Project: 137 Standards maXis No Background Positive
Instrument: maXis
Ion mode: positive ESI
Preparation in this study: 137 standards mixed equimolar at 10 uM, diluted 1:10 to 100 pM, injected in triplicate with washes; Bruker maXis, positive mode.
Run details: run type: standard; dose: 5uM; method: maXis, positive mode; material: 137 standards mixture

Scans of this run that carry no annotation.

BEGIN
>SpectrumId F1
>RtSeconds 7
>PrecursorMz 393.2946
m/z, I(rel)
105.0332, 12.8
149.0219, 100.0
167.0495, 7.3
170.9726, 8.9
189.0533, 7.2
190.9632, 9.0
194.0275, 7.5
198.8392, 7.5
218.9370, 8.6
227.0558, 8.2
236.9312, 8.6
254.9426, 12.7
255.9435, 9.1
256.9080, 11.0
256.9813, 8.4
302.8546, 9.0
314.2131, 8.0
393.2927, 12.4
END

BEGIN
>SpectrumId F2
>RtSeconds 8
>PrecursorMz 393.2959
m/z, I(rel)
101.0039, 13.5
130.9841, 10.8
147.1147, 9.6
149.0238, 100.0
174.0746, 10.1
176.9743, 10.8
195.9428, 9.9
206.9286, 10.4
217.8969, 10.4
237.0057, 9.7
243.1506, 10.6
254.9492, 13.5
256.9431, 12.2
257.1088, 11.9
270.9687, 9.9
296.9128, 11.5
330.1837, 20.0
390.2424, 10.4
END

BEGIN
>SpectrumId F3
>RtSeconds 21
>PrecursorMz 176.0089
m/z, I(rel)
97.9968, 6.2
101.0024, 43.4
106.9997, 25.5
107.0518, 4.7
107.9911, 10.3
108.1302, 4.3
108.9955, 12.0
109.0126, 7.3
116.0052, 100.0
117.0028, 21.4
118.0014, 7.0
118.9458, 4.2
125.0106, 33.2
129.0094, 6.6
139.0086, 8.3
152.9888, 4.6
157.0091, 4.5
END

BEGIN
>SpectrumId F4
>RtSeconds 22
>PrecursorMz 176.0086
m/z, I(rel)
97.9920, 8.9
99.9894, 4.6
100.9829, 7.0
101.0032, 23.4
106.9989, 29.3
107.9908, 8.9
108.9938, 11.8
109.9857, 7.5
116.0049, 100.0
117.0027, 16.3
117.9994, 20.0
118.9928, 6.6
119.9685, 5.9
120.0042, 4.5
125.0103, 44.0
132.0080, 5.0
152.9901, 6.1
157.0117, 5.9
END

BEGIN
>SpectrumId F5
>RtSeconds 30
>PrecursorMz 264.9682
m/z, I(rel)
80.9454, 19.0
81.9533, 27.8
88.9573, 17.3
98.9537, 17.5
115.9719, 31.2
116.9646, 20.8
131.9524, 31.4
142.9504, 19.8
158.9606, 46.5
168.9513, 17.5
169.9527, 17.3
176.9696, 77.1
186.9571, 20.4
190.9571, 16.8
191.9597, 36.0
193.9513, 17.9
204.9642, 100.0
205.9658, 17.0
END

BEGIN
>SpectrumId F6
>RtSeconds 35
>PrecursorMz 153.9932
m/z, I(rel)
61.9989, 7.0
75.9192, 11.8
76.9603, 5.2
79.0207, 100.0
91.0526, 7.3
101.0040, 4.3
109.0099, 10.2
110.0049, 6.3
110.0696, 7.8
119.0448, 9.0
120.9481, 5.9
123.0450, 5.6
137.0851, 8.0
140.9785, 6.6
141.0233, 7.8
END

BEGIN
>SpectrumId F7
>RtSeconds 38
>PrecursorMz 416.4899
m/z, I(rel)
96.0690, 10.7
112.0767, 9.3
163.1289, 8.4
173.0089, 9.7
182.9879, 9.3
192.9658, 10.3
197.9730, 8.6
198.9796, 8.3
209.1288, 100.0
209.1682, 9.8
215.9925, 9.4
268.9960, 9.6
277.0170, 10.7
295.0104, 18.5
296.0166, 8.4
339.2818, 8.4
340.0496, 9.1
408.0104, 9.7
END

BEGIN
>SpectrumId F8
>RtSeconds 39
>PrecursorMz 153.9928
m/z, I(rel)
58.9351, 12.3
79.0206, 100.0
82.0487, 7.6
95.0585, 8.1
102.9957, 8.9
104.9926, 7.7
105.8805, 5.7
106.9736, 8.9
108.9856, 6.3
110.0738, 9.4
110.9850, 8.4
122.0591, 7.7
124.0527, 8.1
125.0332, 6.6
132.9390, 8.0
137.0576, 7.1
139.9301, 8.3
141.9859, 6.9
END

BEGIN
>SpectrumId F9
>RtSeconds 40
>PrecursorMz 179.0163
m/z, I(rel)
83.9868, 4.6
101.0028, 100.0
102.9991, 8.7
109.0085, 6.1
109.9904, 8.7
110.9850, 4.6
116.0041, 7.2
117.0015, 4.6
118.0004, 4.2
125.0110, 7.8
126.0065, 4.1
142.9748, 4.3
157.0115, 5.1
END

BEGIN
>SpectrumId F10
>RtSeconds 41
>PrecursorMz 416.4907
m/z, I(rel)
80.9432, 9.1
101.0020, 7.9
111.0478, 10.5
120.0806, 7.9
137.0665, 7.5
146.0630, 12.2
168.9177, 8.3
176.9692, 7.5
179.9676, 8.8
209.1289, 100.0
210.0505, 14.2
210.1351, 20.5
214.0612, 7.4
225.9550, 8.4
245.9051, 7.9
254.9461, 8.7
276.9918, 13.1
305.0730, 7.5
END

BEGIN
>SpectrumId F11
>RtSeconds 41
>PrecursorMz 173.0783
m/z, I(rel)
90.0972, 29.5
93.0380, 20.5
97.9959, 21.1
98.9843, 28.4
100.9860, 31.6
107.0003, 62.6
109.0562, 24.2
110.1461, 18.9
116.0043, 100.0
116.9717, 36.3
116.9910, 29.5
118.9971, 51.6
120.0061, 39.5
120.9416, 21.1
120.9809, 21.6
125.0086, 61.0
148.1510, 18.9
171.1030, 26.3
END

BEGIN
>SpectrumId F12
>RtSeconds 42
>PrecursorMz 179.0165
m/z, I(rel)
65.9432, 4.7
95.0488, 4.5
100.9781, 4.4
101.0027, 100.0
102.9964, 8.4
106.9983, 6.5
108.9939, 4.3
109.0128, 5.1
110.0510, 4.2
116.0081, 9.7
117.0038, 8.9
118.9971, 5.4
125.0105, 12.3
126.0059, 7.9
128.0049, 5.2
159.0036, 4.9
169.9424, 4.2
174.9842, 7.3
END

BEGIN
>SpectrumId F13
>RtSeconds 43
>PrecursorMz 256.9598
m/z, I(rel)
79.0178, 9.6
84.9589, 10.5
102.9291, 12.7
110.0112, 11.3
110.9850, 11.2
116.9996, 9.5
120.9447, 9.8
133.9116, 10.6
134.9554, 100.0
135.9560, 10.1
150.9520, 14.9
151.9266, 16.3
152.9667, 18.9
156.9526, 11.9
163.8814, 12.2
166.9931, 10.2
167.9656, 10.1
197.9724, 9.6
END

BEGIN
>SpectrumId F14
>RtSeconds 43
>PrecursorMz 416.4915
m/z, I(rel)
114.0935, 7.5
135.1116, 7.7
136.9688, 7.1
157.0174, 7.4
162.9716, 8.4
163.1240, 8.0
164.9290, 8.2
176.9708, 7.7
179.9577, 10.5
197.9771, 8.9
207.1090, 7.8
209.1276, 100.0
210.1301, 23.5
221.0011, 7.5
229.0011, 7.8
244.9179, 7.4
256.1601, 8.4
410.1978, 8.8
END

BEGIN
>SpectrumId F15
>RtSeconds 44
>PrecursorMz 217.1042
m/z, I(rel)
97.0105, 5.0
97.9940, 12.3
106.9982, 25.3
108.9931, 7.8
116.0049, 100.0
117.0024, 28.2
117.9984, 19.1
120.9905, 4.9
125.0093, 56.2
126.0079, 10.0
127.0048, 5.4
129.0065, 5.4
139.0020, 13.9
146.0062, 15.6
147.0080, 8.2
157.0108, 7.7
159.0065, 8.1
217.1059, 4.9
END

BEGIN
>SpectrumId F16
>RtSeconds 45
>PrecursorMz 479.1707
m/z, I(rel)
189.0972, 4.9
203.0119, 4.7
209.1280, 9.5
231.9831, 4.3
242.0107, 4.3
245.0711, 5.0
271.0507, 10.3
273.0524, 13.6
289.0610, 100.0
290.0627, 19.3
291.0589, 43.8
299.0547, 6.9
301.0524, 6.6
479.1690, 55.6
END

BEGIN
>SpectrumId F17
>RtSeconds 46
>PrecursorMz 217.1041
m/z, I(rel)
97.9945, 9.2
106.9982, 22.8
108.9956, 5.1
110.0153, 4.2
116.0047, 100.0
117.0057, 13.1
118.0000, 8.3
119.9994, 7.9
120.9899, 10.3
125.0095, 58.9
126.0062, 5.9
138.0017, 7.6
139.0005, 5.5
141.9879, 8.4
146.0057, 22.0
147.0067, 4.3
157.0118, 5.2
159.0039, 4.8
END

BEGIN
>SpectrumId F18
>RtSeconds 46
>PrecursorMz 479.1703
m/z, I(rel)
65.9302, 6.0
97.1142, 6.0
135.1207, 6.1
154.9590, 6.2
158.9788, 7.1
176.0029, 8.5
179.0006, 6.3
209.1250, 7.5
216.9443, 6.9
266.0727, 6.5
271.0472, 16.9
289.0603, 100.0
290.0614, 19.3
291.0573, 59.0
292.0599, 9.1
312.0989, 6.4
321.1258, 6.3
479.1694, 39.8
END

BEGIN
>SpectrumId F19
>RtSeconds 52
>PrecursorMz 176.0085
m/z, I(rel)
78.0137, 5.2
79.0001, 4.2
97.9978, 5.5
99.9898, 10.1
100.9813, 7.5
101.0011, 19.9
106.9987, 18.5
107.9991, 10.0
108.9930, 5.6
109.9885, 7.0
116.0047, 100.0
117.0018, 14.7
117.9994, 8.2
118.9927, 4.6
122.9677, 6.1
125.0104, 19.8
126.0108, 5.2
152.9954, 4.8
END

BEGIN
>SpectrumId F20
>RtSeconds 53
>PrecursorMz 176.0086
m/z, I(rel)
97.9939, 15.2
99.9903, 13.0
101.0029, 37.4
106.9994, 30.1
107.9911, 10.1
108.9950, 15.5
110.9945, 6.4
116.0046, 100.0
117.0029, 19.6
117.9998, 16.8
119.0079, 6.5
119.9183, 8.5
123.9905, 6.6
125.0100, 43.3
126.0124, 10.5
127.0072, 7.6
138.9534, 6.9
155.9380, 7.0
END

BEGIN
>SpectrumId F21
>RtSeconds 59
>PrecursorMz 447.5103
m/z, I(rel)
136.9724, 44.8
154.9828, 54.2
172.9957, 17.4
210.9721, 18.1
246.9958, 40.5
265.0067, 52.1
270.0005, 17.5
283.0145, 23.3
288.9893, 21.7
289.9919, 15.2
306.9990, 46.8
325.0087, 100.0
326.0091, 27.1
327.0093, 18.1
328.9879, 17.5
367.0144, 17.9
373.9753, 24.8
413.9748, 14.3
END

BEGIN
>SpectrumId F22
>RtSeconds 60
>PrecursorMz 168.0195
m/z, I(rel)
84.9618, 16.1
90.9969, 17.6
92.9911, 36.6
93.9876, 15.3
99.0100, 11.6
99.9999, 81.0
101.0038, 25.3
101.9992, 30.6
102.9698, 22.5
108.0164, 100.0
109.0121, 17.5
110.0110, 16.4
111.0086, 11.6
120.9789, 15.7
122.9766, 14.4
134.9190, 12.6
138.0172, 35.4
153.9595, 11.2
END

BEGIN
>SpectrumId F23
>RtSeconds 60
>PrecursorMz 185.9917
m/z, I(rel)
104.9314, 20.2
114.9860, 17.0
115.9814, 19.8
116.9087, 63.9
116.9778, 37.5
117.9705, 16.0
118.9249, 14.6
123.9914, 75.5
124.9915, 16.9
133.9931, 25.0
134.9200, 100.0
135.9264, 15.7
136.9165, 32.1
150.9497, 25.7
152.9293, 36.9
167.9564, 21.3
168.9622, 18.9
176.9697, 36.6
END

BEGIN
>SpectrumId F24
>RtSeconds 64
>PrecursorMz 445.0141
m/z, I(rel)
96.0826, 6.8
121.9448, 9.0
136.9725, 10.0
151.0615, 6.9
154.9859, 15.1
210.9739, 13.2
228.9849, 19.1
246.9919, 23.6
248.2580, 6.7
265.0051, 54.6
266.0078, 11.6
283.0163, 23.7
288.9879, 32.9
306.9968, 61.6
308.0014, 9.0
325.0074, 100.0
326.0106, 19.1
327.0049, 6.9
END

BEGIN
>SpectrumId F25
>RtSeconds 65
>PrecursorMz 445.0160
m/z, I(rel)
90.9767, 9.9
136.9729, 28.9
154.9879, 19.3
210.9780, 20.1
227.9284, 15.8
228.9827, 44.0
246.9941, 22.9
265.0046, 54.3
288.9899, 19.3
289.9924, 10.1
298.0067, 10.3
306.9991, 50.0
308.0009, 29.8
325.0074, 100.0
326.0158, 14.8
327.0078, 11.0
366.9996, 12.2
385.0116, 11.3
END

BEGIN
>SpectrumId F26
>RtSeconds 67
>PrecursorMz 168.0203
m/z, I(rel)
84.9592, 17.7
90.0047, 13.7
91.9841, 11.9
92.9850, 13.4
99.0104, 26.5
100.0011, 100.0
100.9997, 24.1
101.9937, 12.9
102.0095, 11.5
102.9986, 21.2
108.0167, 56.8
109.0144, 26.7
110.0204, 15.2
116.9115, 14.8
122.9811, 10.5
134.9167, 10.9
138.0178, 17.1
152.0008, 24.8
END

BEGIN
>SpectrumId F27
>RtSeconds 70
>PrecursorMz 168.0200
m/z, I(rel)
86.9604, 13.9
90.9983, 13.1
91.9858, 21.0
92.0020, 14.2
93.1185, 16.4
99.0080, 24.1
100.0002, 63.1
101.0028, 38.8
101.9968, 37.1
102.9684, 18.6
102.9942, 14.7
103.9730, 14.2
108.0161, 100.0
109.0160, 23.0
110.0085, 31.9
117.0210, 16.9
137.9313, 16.0
151.9980, 15.6
END

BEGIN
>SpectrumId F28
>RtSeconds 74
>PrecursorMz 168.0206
m/z, I(rel)
77.0091, 13.8
83.9868, 10.5
92.9984, 12.3
99.0113, 22.4
100.0008, 41.1
101.0030, 14.1
101.9957, 28.2
102.9681, 26.6
102.9939, 10.5
107.0058, 10.5
108.0163, 100.0
109.0142, 45.9
111.0018, 12.3
114.9850, 10.5
116.9696, 12.3
133.9987, 15.5
134.9555, 10.8
138.0222, 12.2
END

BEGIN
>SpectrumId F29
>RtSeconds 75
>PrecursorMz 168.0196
m/z, I(rel)
90.0066, 11.2
90.9928, 7.5
91.9883, 9.7
92.9918, 19.1
100.0002, 64.6
100.1228, 7.9
101.0043, 17.9
102.9708, 19.8
108.0162, 100.0
109.0096, 24.1
111.0101, 7.5
111.0331, 7.4
114.9838, 7.6
118.9927, 7.6
124.9910, 7.5
134.9179, 11.5
135.9794, 7.4
136.9897, 7.2
END

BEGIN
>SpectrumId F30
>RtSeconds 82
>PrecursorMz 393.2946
m/z, I(rel)
129.0371, 15.8
135.0030, 16.3
149.0223, 100.0
173.0847, 21.2
176.9318, 20.7
192.9520, 19.5
194.9398, 19.5
194.9592, 15.3
236.9335, 19.3
254.9429, 32.8
254.9906, 16.3
275.0287, 32.3
276.9674, 19.3
278.9493, 17.8
298.9814, 15.6
313.0516, 16.1
351.0504, 15.1
393.3003, 20.3
END

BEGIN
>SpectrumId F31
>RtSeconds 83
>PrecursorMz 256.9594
m/z, I(rel)
79.0213, 11.1
84.9607, 11.8
93.0476, 14.1
100.9321, 11.8
106.9983, 12.3
125.0132, 12.1
127.0060, 11.1
133.9133, 11.4
134.9562, 100.0
135.9586, 20.0
140.9974, 16.0
150.9483, 15.3
152.9488, 15.1
152.9678, 17.1
168.9577, 15.6
178.9479, 17.5
181.0753, 10.9
184.9567, 12.1
END

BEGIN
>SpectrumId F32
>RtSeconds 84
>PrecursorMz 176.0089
m/z, I(rel)
89.9802, 8.5
90.9805, 7.1
97.9971, 17.5
98.0116, 8.5
101.0022, 26.6
104.9538, 7.5
106.9983, 16.0
107.9904, 13.7
109.0042, 10.4
109.9888, 13.4
116.0048, 100.0
117.0004, 17.9
118.0013, 23.7
125.0094, 62.5
126.0075, 8.7
127.0127, 8.0
129.0077, 8.8
156.9776, 7.7
END

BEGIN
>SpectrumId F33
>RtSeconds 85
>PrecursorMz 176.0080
m/z, I(rel)
97.9932, 9.2
99.9891, 6.8
101.0031, 19.3
106.9996, 14.8
107.9911, 9.5
108.9923, 22.3
116.0039, 100.0
117.0001, 14.6
117.9997, 16.9
118.9513, 4.5
118.9982, 5.1
119.9194, 6.4
123.0119, 4.6
125.0095, 31.4
126.0082, 7.3
129.0067, 4.9
138.9618, 5.8
155.0160, 4.5
END

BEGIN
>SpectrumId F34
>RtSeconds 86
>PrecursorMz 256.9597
m/z, I(rel)
79.0221, 10.7
82.9135, 9.4
101.9512, 11.1
102.9291, 7.3
115.9440, 9.9
116.0018, 14.1
118.0686, 8.9
122.9458, 7.2
125.9663, 7.3
134.9557, 100.0
152.9621, 13.5
157.0098, 7.3
162.9552, 9.8
162.9754, 7.3
178.9481, 21.8
195.9486, 8.4
196.9602, 12.7
200.0072, 7.4
END

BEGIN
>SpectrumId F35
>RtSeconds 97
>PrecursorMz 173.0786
m/z, I(rel)
84.9386, 23.4
84.9551, 12.2
97.9722, 14.1
97.9941, 27.8
106.9989, 37.8
107.9873, 16.2
116.0032, 100.0
116.1030, 9.4
118.9905, 20.3
119.9205, 19.1
125.0083, 19.4
127.0216, 15.6
129.0031, 20.6
130.0575, 13.4
141.1886, 20.0
152.9929, 17.8
END

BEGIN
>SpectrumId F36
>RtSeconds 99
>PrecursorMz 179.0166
m/z, I(rel)
84.9600, 6.1
91.0510, 5.3
91.8815, 5.6
98.9879, 5.9
99.9896, 12.7
100.0830, 5.6
101.0027, 100.0
102.0034, 5.3
103.0003, 9.4
106.9982, 10.5
110.0007, 5.3
116.0050, 14.0
116.9984, 8.8
118.0001, 10.1
126.0075, 10.1
127.0059, 7.4
128.0506, 5.8
138.9628, 8.0
END

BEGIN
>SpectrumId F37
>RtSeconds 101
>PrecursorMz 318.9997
m/z, I(rel)
49.0640, 6.0
84.9591, 30.5
101.9371, 5.9
119.0838, 6.0
122.9854, 7.3
140.9996, 8.2
150.9515, 6.0
152.8675, 6.2
158.9788, 6.0
162.9728, 100.0
164.9678, 13.0
180.9828, 84.6
181.9863, 12.1
198.9963, 9.0
200.0054, 6.0
200.9860, 5.9
226.0415, 6.9
240.9880, 9.7
END

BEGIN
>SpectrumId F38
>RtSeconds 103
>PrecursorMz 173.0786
m/z, I(rel)
97.9958, 37.1
100.9140, 38.6
102.9512, 27.6
106.9956, 22.9
107.9924, 39.5
109.9861, 54.3
110.9954, 27.1
116.0060, 100.0
116.9114, 37.1
116.9974, 28.1
118.9363, 14.3
125.0114, 42.4
134.9197, 18.1
138.9511, 27.1
158.1052, 19.5
160.0760, 23.3
END

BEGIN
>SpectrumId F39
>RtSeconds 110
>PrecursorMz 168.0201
m/z, I(rel)
90.9558, 18.2
90.9943, 36.4
91.9997, 17.9
99.9989, 73.4
101.0028, 40.6
101.9953, 33.4
102.9947, 19.4
108.0161, 100.0
109.0139, 64.8
110.9928, 19.1
112.0135, 17.6
119.0122, 19.1
124.9887, 19.7
127.0149, 17.6
133.9862, 39.1
134.9226, 18.2
138.0364, 18.5
153.0202, 19.1
END

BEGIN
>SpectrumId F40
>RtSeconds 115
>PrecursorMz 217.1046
m/z, I(rel)
90.9790, 6.4
97.9936, 10.5
106.9986, 16.3
107.9971, 7.3
108.9929, 17.3
116.0035, 100.0
117.0024, 21.5
117.9996, 9.6
120.9882, 7.1
123.9760, 9.1
125.0098, 42.5
126.0085, 12.3
138.9976, 9.2
141.9842, 10.1
146.0079, 8.3
157.0072, 21.7
159.0039, 9.1
217.1067, 7.4
END

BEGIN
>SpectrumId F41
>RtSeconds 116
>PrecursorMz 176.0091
m/z, I(rel)
97.9919, 14.3
98.9823, 14.6
100.0731, 9.7
101.0030, 20.4
107.0002, 13.4
107.9884, 15.6
108.9935, 14.3
109.1496, 10.8
109.9856, 10.3
116.0044, 100.0
116.9970, 19.3
117.9995, 37.5
118.9472, 11.6
118.9940, 14.4
119.9154, 13.4
121.0005, 9.8
125.0106, 55.7
126.0089, 19.6
END

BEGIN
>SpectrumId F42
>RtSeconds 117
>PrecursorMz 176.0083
m/z, I(rel)
89.9745, 6.8
97.9949, 11.8
100.9842, 7.8
101.0011, 14.8
106.9776, 6.7
106.9997, 13.9
107.9888, 14.0
111.0268, 6.7
116.0045, 100.0
117.0017, 7.2
117.9998, 18.8
118.9498, 13.2
118.9937, 9.6
120.0032, 8.2
125.0101, 43.0
126.0055, 7.4
127.0140, 7.3
152.9978, 8.0
END

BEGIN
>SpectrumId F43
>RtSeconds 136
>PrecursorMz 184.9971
m/z, I(rel)
90.9471, 18.5
99.9617, 19.8
114.9838, 26.4
116.9093, 45.8
118.9245, 23.7
123.9921, 100.0
124.9928, 26.7
134.9190, 92.8
135.9321, 22.0
136.9177, 20.9
139.9229, 19.8
149.9429, 16.0
150.9319, 20.3
152.9314, 54.2
153.9610, 50.3
167.9484, 35.6
168.9575, 20.7
176.9690, 24.5
END

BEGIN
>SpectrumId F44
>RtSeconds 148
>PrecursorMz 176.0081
m/z, I(rel)
80.9441, 8.8
89.9820, 7.4
97.9934, 15.6
98.9863, 8.0
101.0039, 20.6
106.9993, 21.3
107.9882, 11.0
108.9973, 6.4
109.9913, 6.3
116.0051, 100.0
117.0020, 9.4
118.0000, 11.1
119.9240, 6.3
119.9968, 5.7
125.0099, 23.4
138.0363, 5.6
138.9508, 5.6
158.9662, 6.5
END

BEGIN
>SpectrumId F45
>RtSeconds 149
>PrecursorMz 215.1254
m/z, I(rel)
88.9815, 7.7
97.9946, 9.2
101.9531, 6.5
106.9991, 31.0
107.9967, 6.8
108.9921, 16.7
109.9886, 6.5
116.0052, 100.0
117.0031, 17.2
118.0013, 12.0
118.9926, 6.5
120.0032, 10.5
120.9894, 6.1
125.0088, 52.1
126.0069, 18.2
146.0048, 27.5
157.0094, 9.9
167.0257, 15.8
END

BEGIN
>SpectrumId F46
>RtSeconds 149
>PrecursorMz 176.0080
m/z, I(rel)
52.9392, 5.3
97.9958, 12.3
101.0042, 15.1
106.9990, 21.7
107.0578, 5.1
107.9929, 4.9
108.9930, 15.2
109.9882, 10.3
115.9674, 6.3
116.0047, 100.0
116.9986, 26.5
118.0019, 15.7
118.9912, 11.5
120.0597, 5.5
125.0097, 30.5
126.0072, 9.5
127.0013, 4.9
130.0075, 5.3
END

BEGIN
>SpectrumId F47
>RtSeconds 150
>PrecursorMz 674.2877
m/z, I(rel)
147.0917, 100.0
148.0947, 10.8
223.0268, 11.0
230.9122, 9.2
328.8808, 9.3
359.0959, 62.0
360.1026, 21.8
390.8787, 8.1
400.9413, 10.5
450.2235, 7.8
456.7233, 10.2
457.2353, 7.8
457.7120, 8.2
497.2195, 8.1
635.7648, 14.9
635.8729, 9.6
636.2690, 10.6
636.7705, 8.5
END

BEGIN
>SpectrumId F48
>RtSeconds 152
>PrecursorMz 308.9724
m/z, I(rel)
137.0093, 15.6
137.9231, 13.0
151.0052, 13.0
152.9445, 100.0
170.9541, 48.1
171.0115, 14.2
172.9531, 12.8
179.9513, 14.4
188.9687, 30.7
197.0100, 13.3
221.1279, 13.3
230.1214, 13.0
230.9554, 36.3
234.9992, 14.4
235.1272, 15.6
248.9662, 20.5
254.1623, 14.2
266.1828, 12.8
END

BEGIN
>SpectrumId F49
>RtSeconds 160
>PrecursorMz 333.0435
m/z, I(rel)
108.0432, 12.6
109.0498, 9.3
120.9435, 9.7
134.9566, 33.8
139.0064, 11.1
167.0258, 100.0
168.0331, 22.7
169.0207, 15.1
169.0393, 13.0
178.9460, 20.3
179.9620, 10.5
197.9740, 8.7
200.0040, 48.8
202.0006, 12.9
214.0693, 15.5
268.0930, 13.6
299.0541, 17.8
333.0458, 34.7
END

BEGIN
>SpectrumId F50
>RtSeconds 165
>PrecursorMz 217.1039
m/z, I(rel)
97.9918, 13.7
99.8504, 13.9
102.9552, 16.1
106.9979, 35.6
109.9837, 13.3
116.0032, 100.0
117.0019, 18.9
118.0024, 36.5
118.9958, 21.6
125.0107, 60.0
126.0097, 16.0
141.0005, 20.0
146.0061, 36.3
147.0070, 13.0
155.0158, 13.0
157.0081, 29.8
159.0081, 40.9
217.1031, 13.3
END

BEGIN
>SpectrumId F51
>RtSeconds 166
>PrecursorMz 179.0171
m/z, I(rel)
65.9011, 7.4
75.9832, 5.9
84.0214, 6.5
91.0658, 8.4
91.9748, 7.3
101.0028, 100.0
102.0033, 7.6
103.9926, 5.9
107.9961, 7.3
116.0056, 16.4
116.9994, 8.4
119.0057, 10.9
119.9970, 8.4
121.9887, 7.2
125.0064, 6.7
126.0064, 7.6
126.9633, 6.3
174.9806, 6.9
END

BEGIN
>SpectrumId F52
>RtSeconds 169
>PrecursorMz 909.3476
m/z, I(rel)
308.1253, 100.0
309.1273, 19.6
310.1370, 5.4
455.1776, 57.6
456.1807, 15.6
457.1847, 5.1
END

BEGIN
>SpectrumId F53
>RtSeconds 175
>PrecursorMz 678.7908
m/z, I(rel)
147.0917, 100.0
148.0953, 16.4
341.0866, 4.3
359.0996, 39.5
360.1049, 6.8
456.7257, 9.6
457.2296, 4.4
END

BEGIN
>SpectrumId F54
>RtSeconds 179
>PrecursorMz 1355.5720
m/z, I(rel)
209.1146, 6.0
932.8571, 6.9
988.3403, 6.5
997.4691, 13.3
998.4852, 16.3
999.4843, 6.0
1010.4532, 6.0
1077.4382, 8.9
1078.4592, 10.4
1124.4490, 7.1
1125.4301, 10.4
1209.4928, 24.2
1210.4891, 22.5
1211.4695, 11.7
1212.5015, 7.8
1215.7480, 6.3
1270.5403, 6.5
1355.5724, 100.0
END

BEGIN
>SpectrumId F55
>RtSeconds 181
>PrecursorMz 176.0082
m/z, I(rel)
79.9837, 13.0
87.9438, 10.8
97.9957, 20.1
99.9915, 12.0
100.9387, 12.7
101.0039, 15.7
106.9990, 31.7
108.9937, 15.7
109.0104, 9.0
110.9848, 8.4
116.0049, 100.0
116.0416, 8.7
117.0032, 33.7
117.9980, 25.7
125.0110, 43.5
136.9639, 11.2
146.0101, 8.8
152.9879, 8.4
END

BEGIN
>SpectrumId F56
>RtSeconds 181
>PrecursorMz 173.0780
m/z, I(rel)
96.0533, 22.0
107.9977, 17.9
109.9868, 21.7
116.0043, 100.0
116.9930, 18.6
118.9492, 11.6
118.9893, 20.1
119.8485, 11.3
119.9312, 16.0
125.0080, 35.5
126.0085, 23.9
129.9551, 15.7
135.0074, 12.3
135.0605, 22.0
135.9538, 12.6
138.9299, 14.1
156.9698, 15.1
END

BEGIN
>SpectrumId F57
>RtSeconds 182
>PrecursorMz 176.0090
m/z, I(rel)
66.9299, 7.1
89.8914, 7.9
98.9876, 8.3
99.9835, 11.0
100.9779, 7.6
101.0016, 41.0
102.9612, 7.1
107.0001, 38.3
108.9940, 9.0
116.0046, 100.0
116.9693, 7.2
117.0004, 22.5
117.9983, 16.7
120.9430, 7.7
125.0104, 50.4
126.0063, 7.3
127.0052, 10.9
156.9707, 7.7
END

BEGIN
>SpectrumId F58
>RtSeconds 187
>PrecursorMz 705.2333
m/z, I(rel)
116.0703, 12.1
122.0614, 11.6
160.0433, 16.9
174.0580, 13.6
189.0685, 27.3
217.0585, 14.7
311.0994, 22.3
317.1612, 51.8
323.1052, 46.7
325.1082, 15.4
328.9153, 11.4
339.1202, 15.7
349.0870, 15.4
349.2108, 100.0
350.2155, 45.4
473.0517, 11.7
498.1200, 15.1
644.0037, 17.2
END

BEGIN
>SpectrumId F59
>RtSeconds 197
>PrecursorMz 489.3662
m/z, I(rel)
51.9028, 13.5
100.1126, 14.8
134.9658, 13.3
172.0007, 12.9
173.0007, 15.6
206.1257, 14.3
213.1833, 17.8
270.2235, 19.5
272.9167, 13.5
288.2352, 26.2
289.9928, 13.1
309.1415, 13.1
314.9105, 13.5
316.9156, 20.1
332.8695, 12.9
337.0497, 12.7
408.0820, 18.2
489.3650, 100.0
END

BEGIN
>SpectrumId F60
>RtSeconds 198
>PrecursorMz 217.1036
m/z, I(rel)
97.9958, 9.4
100.0074, 10.5
100.9870, 20.1
106.9980, 11.5
107.9998, 21.7
108.9940, 11.0
114.0402, 8.7
116.0045, 100.0
117.0002, 11.7
118.0019, 18.3
125.0095, 39.1
125.1598, 10.1
127.0148, 11.0
137.0152, 9.5
137.9265, 8.7
146.0050, 10.9
148.9577, 10.3
157.0084, 9.0
END

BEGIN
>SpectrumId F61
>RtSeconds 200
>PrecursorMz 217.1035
m/z, I(rel)
98.9842, 8.1
104.9068, 7.1
106.9999, 23.4
107.9895, 7.7
108.9898, 6.5
109.9818, 9.1
110.9848, 7.8
114.0346, 14.1
116.0050, 100.0
117.0036, 12.8
118.9926, 13.0
125.0107, 26.4
137.0036, 6.1
138.9979, 12.6
146.0068, 19.3
157.0086, 9.1
166.0950, 6.8
215.1530, 6.8
END

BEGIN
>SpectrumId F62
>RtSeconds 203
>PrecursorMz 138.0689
m/z, I(rel)
89.0387, 18.6
91.0565, 14.8
91.9843, 10.4
93.0570, 11.7
98.9987, 16.4
104.0533, 13.6
106.0624, 11.0
106.9980, 10.4
108.9916, 10.4
115.0508, 9.9
116.9886, 15.6
118.0639, 100.0
119.0728, 10.2
125.0140, 64.5
126.0173, 11.5
127.0109, 21.4
END

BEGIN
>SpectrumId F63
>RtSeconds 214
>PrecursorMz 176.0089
m/z, I(rel)
58.9899, 11.9
89.9791, 10.9
91.9748, 10.9
97.9933, 14.7
99.9860, 14.8
100.9807, 16.3
101.0015, 15.0
102.9504, 12.3
106.9991, 37.2
108.9921, 10.2
110.9826, 16.8
116.0047, 100.0
117.0016, 31.7
120.0001, 13.9
125.0103, 64.9
126.0119, 12.5
136.9663, 11.7
156.9713, 10.0
END

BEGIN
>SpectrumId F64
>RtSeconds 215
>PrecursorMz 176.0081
m/z, I(rel)
88.1005, 7.3
97.9918, 8.4
101.0015, 11.1
106.9591, 7.5
106.9998, 17.1
107.9899, 8.2
108.9952, 15.9
109.9944, 7.3
116.0045, 100.0
116.9992, 7.6
118.0016, 8.3
118.9991, 7.5
125.0112, 46.7
128.9511, 9.1
130.0643, 10.0
131.0715, 13.4
143.0696, 7.3
160.0702, 10.6
END

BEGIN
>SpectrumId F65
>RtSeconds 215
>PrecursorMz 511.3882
m/z, I(rel)
99.1009, 5.0
100.1117, 18.1
101.1098, 4.7
135.1183, 6.9
190.1232, 7.9
204.1371, 25.9
205.1417, 7.2
223.1515, 4.7
255.1066, 5.1
280.1057, 4.8
295.1334, 9.7
328.1098, 44.7
329.1170, 12.1
370.2739, 19.6
370.8806, 5.4
394.1880, 9.0
412.2927, 7.8
511.3873, 100.0
END

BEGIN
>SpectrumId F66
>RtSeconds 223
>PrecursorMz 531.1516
m/z, I(rel)
297.0400, 5.8
300.0266, 11.9
315.0511, 100.0
316.0533, 14.4
317.0493, 43.2
325.0457, 41.5
326.0471, 6.5
327.0451, 16.3
531.1529, 12.0
END

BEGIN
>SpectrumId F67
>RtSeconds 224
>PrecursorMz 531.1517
m/z, I(rel)
297.0399, 7.1
300.0290, 13.4
302.0256, 5.5
310.0231, 4.4
315.0508, 100.0
316.0532, 13.2
317.0488, 47.6
325.0466, 40.4
326.0486, 5.5
327.0445, 19.7
531.1520, 11.1
END

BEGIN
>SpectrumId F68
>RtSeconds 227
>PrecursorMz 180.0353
m/z, I(rel)
75.0175, 7.9
84.9606, 8.0
93.0443, 20.8
100.9598, 9.0
101.0023, 100.0
102.9999, 8.8
109.0061, 8.6
110.0062, 14.8
110.9512, 10.1
119.0000, 9.2
126.0107, 8.1
137.0160, 74.2
138.0165, 11.9
138.0525, 11.0
165.0124, 75.3
166.0136, 12.8
167.0467, 7.9
180.0321, 20.8
END

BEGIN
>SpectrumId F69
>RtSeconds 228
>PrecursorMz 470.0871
m/z, I(rel)
121.0877, 6.9
136.0750, 9.4
149.0708, 79.8
150.0743, 7.2
162.0787, 14.3
252.1142, 5.0
266.1293, 5.9
267.1368, 7.7
268.1437, 4.6
278.1293, 4.8
282.1232, 100.0
283.1268, 19.8
296.1378, 12.7
297.1465, 52.1
298.1499, 8.2
END

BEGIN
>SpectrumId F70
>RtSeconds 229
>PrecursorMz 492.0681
m/z, I(rel)
98.0705, 14.6
117.1435, 14.4
121.0883, 39.6
149.0698, 58.5
150.0741, 15.3
162.0798, 48.0
257.1002, 17.1
267.1324, 24.9
278.1243, 24.7
279.2177, 18.4
282.1235, 100.0
283.1253, 45.3
296.1400, 27.5
297.1459, 68.0
298.1506, 23.4
328.1066, 24.4
329.1135, 16.2
349.0152, 13.8
END

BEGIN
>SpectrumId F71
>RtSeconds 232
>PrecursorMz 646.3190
m/z, I(rel)
110.0713, 27.3
130.0985, 15.8
159.0904, 26.4
221.1032, 62.5
249.0973, 69.0
250.0987, 16.6
435.1778, 17.0
560.2719, 16.3
596.7862, 31.0
609.7739, 24.4
610.2751, 35.0
624.8162, 73.1
625.3184, 64.9
637.8038, 100.0
638.3058, 76.3
638.8059, 34.5
639.3128, 17.3
646.3154, 97.6
END

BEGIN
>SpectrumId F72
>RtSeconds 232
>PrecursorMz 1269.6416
m/z, I(rel)
159.0964, 5.4
221.0981, 3.1
517.5068, 3.0
518.0089, 3.2
646.3139, 4.5
664.2849, 3.4
685.2642, 4.6
693.2716, 3.3
754.2999, 3.3
772.3225, 4.8
846.6797, 3.3
1226.6331, 10.2
1227.6443, 9.9
1228.6559, 6.0
1252.6356, 7.8
1253.6230, 8.3
1254.6256, 3.7
1269.6475, 100.0
END

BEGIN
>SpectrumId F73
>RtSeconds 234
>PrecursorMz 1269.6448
m/z, I(rel)
257.1562, 3.2
494.2092, 4.9
517.2977, 3.8
522.2179, 2.9
572.2791, 3.1
646.3082, 3.3
667.2674, 4.2
675.7597, 3.7
898.3062, 3.3
1025.4670, 3.8
1041.9442, 3.5
1063.5712, 3.4
1226.6350, 13.3
1227.6401, 11.8
1252.6115, 10.0
1253.6080, 7.4
1267.9275, 3.1
1269.6448, 100.0
END

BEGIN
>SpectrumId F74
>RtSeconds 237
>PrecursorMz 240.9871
m/z, I(rel)
84.9594, 20.8
93.0454, 7.8
99.0928, 7.4
107.0864, 7.5
121.0812, 5.7
129.0255, 9.0
134.9778, 11.1
150.1073, 8.9
150.9487, 5.7
151.0877, 52.8
162.9724, 6.6
163.0193, 5.7
165.1022, 6.0
169.0972, 100.0
170.1052, 5.8
179.0587, 5.8
192.9597, 6.5
217.1020, 6.0
END
